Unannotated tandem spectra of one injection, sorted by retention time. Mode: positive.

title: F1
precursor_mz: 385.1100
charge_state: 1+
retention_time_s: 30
m_z: [385.1109,355.1017,300.9156,285.0074,250.8213,207.1028,177.1270,140.0685,110.0712,70.0655]
relInt: [100,11,2,2,2,5,4,3,3,5]

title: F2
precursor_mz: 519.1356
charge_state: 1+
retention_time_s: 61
m_z: [345.9784,344.9767,300.0609,299.0611,281.0511,234.2918,178.0115,167.0556,149.0444,102.9014,91.0575]
relInt: [10,10,15,100,10,6,7,39,13,7,26]

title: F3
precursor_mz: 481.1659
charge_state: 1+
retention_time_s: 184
m_z: [458.1534,436.1370,435.1360,418.1248,417.1255,399.1161,391.1458,373.1360,354.1662,353.1635,336.1559,335.1529,317.1430,309.1735]
relInt: [8,7,39,12,61,19,18,39,23,100,12,50,9,8]

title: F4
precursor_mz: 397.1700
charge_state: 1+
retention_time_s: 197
m_z: [397.1680,316.1997,315.1952,297.1835,273.1309,272.1282,270.1928,269.1898,254.1661,253.1960,251.1792,241.1956,187.1115,161.0964,147.0802,126.0911,121.1008,83.0856]
relInt: [31,23,100,11,12,56,22,92,13,5,16,9,5,15,4,6,5,4]

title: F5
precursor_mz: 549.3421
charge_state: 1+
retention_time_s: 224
m_z: [549.3433,463.2251,425.4079,425.2648,424.2576,301.1852,300.1818,299.1740,287.2706,231.9048,140.0684,105.0690,89.0596,73.0286]
relInt: [52,5,4,6,5,8,100,39,4,4,4,4,5,5]

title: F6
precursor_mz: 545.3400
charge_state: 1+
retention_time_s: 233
m_z: [545.3455,427.1956,213.1630,140.0681,122.0269,98.9266,89.0598,66.9588]
relInt: [100,6,4,11,7,4,6,4]

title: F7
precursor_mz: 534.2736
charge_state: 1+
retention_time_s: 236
m_z: [512.2612,511.2579,494.2507,493.2478,483.2628,466.2550,465.2521,448.2461,447.2411,430.2343,429.2305,411.2199,363.2372,362.2320]
relInt: [28,88,5,17,11,29,87,30,100,12,42,21,4,9]

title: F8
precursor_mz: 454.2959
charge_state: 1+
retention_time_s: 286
m_z: [414.2698,413.2665]
relInt: [30,100]

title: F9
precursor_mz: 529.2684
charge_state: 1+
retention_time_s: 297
m_z: [466.2324,465.2294,452.2141,448.2219,447.2191,446.2124,430.2116,429.2086,428.2010,427.1940,412.2016,411.1982,410.1872,409.1830,404.1847,255.2099,180.1016,140.0682]
relInt: [4,15,6,13,37,8,27,81,5,12,31,100,6,14,19,10,4,45]

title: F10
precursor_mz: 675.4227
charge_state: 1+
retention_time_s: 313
m_z: [358.2068,357.2037,342.2120,341.2088,329.1723,324.2010,323.1978,191.1042]
relInt: [21,100,8,43,10,10,58,4]

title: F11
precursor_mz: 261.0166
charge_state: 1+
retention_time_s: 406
m_z: [238.0010,219.9905,195.0139,194.0109,176.0004,170.9950,152.9847]
relInt: [32,5,12,100,47,23,14]

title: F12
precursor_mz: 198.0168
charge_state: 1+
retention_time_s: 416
m_z: [158.1540,156.9907,133.9745,115.9641,100.0758,74.9378,74.0967]
relInt: [18,10,43,100,16,9,48]

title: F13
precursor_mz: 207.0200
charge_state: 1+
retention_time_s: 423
m_z: [184.0015,166.0974,165.9907,165.1138,156.9908,149.0710,133.9746,124.0869,115.9641,73.0651,59.0496]
relInt: [18,8,10,16,8,7,30,6,100,28,6]

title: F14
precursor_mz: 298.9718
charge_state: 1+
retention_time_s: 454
m_z: [230.9856,184.8884,164.0014,162.9978,90.9766,89.0597]
relInt: [10,7,7,100,45,6]

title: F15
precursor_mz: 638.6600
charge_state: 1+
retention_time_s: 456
m_z: [593.5967,328.3405,327.3346,311.3134,310.3087,309.3247,283.2633,64.9778]
relInt: [16,5,28,16,100,45,14,4]

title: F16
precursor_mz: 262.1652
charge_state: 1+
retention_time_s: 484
m_z: [255.9181,238.8761,237.9086,234.1161,219.8980,195.9923,153.0900,149.0963,133.1005,113.9637,93.9350,93.0081,90.9768,84.9596]
relInt: [12,7,100,7,8,6,6,11,8,7,8,7,28,39]

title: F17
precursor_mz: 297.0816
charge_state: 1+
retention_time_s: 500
m_z: [283.0295,281.0542,272.8798,250.9390,245.8854,244.8855,232.9284,214.9179,129.8848,105.9768,95.0859,91.0578,84.9596,73.9284]
relInt: [55,11,10,75,11,20,100,9,9,9,10,9,13,7]

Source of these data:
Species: Rattus norvegicus
Mass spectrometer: Q Exactive
This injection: material: feces
Project: ONR RatStudy
Repository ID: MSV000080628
